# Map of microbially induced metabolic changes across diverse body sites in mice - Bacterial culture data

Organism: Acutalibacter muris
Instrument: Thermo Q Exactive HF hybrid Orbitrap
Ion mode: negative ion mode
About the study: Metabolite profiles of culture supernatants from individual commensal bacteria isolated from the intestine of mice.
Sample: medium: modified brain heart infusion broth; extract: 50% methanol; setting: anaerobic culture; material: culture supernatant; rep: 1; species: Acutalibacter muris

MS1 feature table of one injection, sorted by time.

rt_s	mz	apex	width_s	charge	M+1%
502	428.213	4.4e4	4	-	-
502	604.245	4.1e4	3	-	-
502	100.926	3.5e4	10	-	-
502	431.176	2.7e4	4	-	-
502	287.135	2.4e4	3	-	-
502	413.163	1.3e4	8	-	-
502	371.265	4.2e4	6	1	18
502	573.250	2.9e4	2	-	-
503	304.032	9.9e4	3	-	-
503	174.088	8.0e4	3	-	-
503	131.082	4.1e4	2	-	-
503	613.263	3.8e4	4	-	-
503	618.260	3.8e4	2	-	-
503	503.160	3.7e4	3	-	-
503	628.307	3.3e4	5	1	26
504	131.046	9.5e4	3	-	-
504	243.059	6.4e4	3	-	-
504	232.093	4.0e4	2	-	-
504	385.255	2.7e4	3	-	-
504	188.103	1.9e4	3	-	-
504	157.011	1.8e4	6	-	-
504	335.132	1.7e4	3	-	-
504	175.957	1.5e4	17	-	-
504	463.265	1.1e4	3	-	-
504	274.996	1.1e4	5	-	-
505	284.135	8.3e4	3	-	-
505	660.308	3.5e4	5	1	30
505	346.054	3.1e4	4	-	-
505	566.748	2.5e4	4	2	56
505	291.942	2.4e4	2	-	-
505	288.119	2.1e4	5	-	-
505	115.897	1.8e4	16	-	-
505	461.187	4.5e4	4	1	20
505	586.282	3.8e4	3	-	-
505	559.268	2.3e4	2	-	-
505	318.129	2.1e4	5	-	-
505	273.069	2.1e4	3	-	-
505	456.208	1.6e4	5	-	-
505	389.221	1.2e4	3	-	-
506	142.928	7.6e4	16	-	-
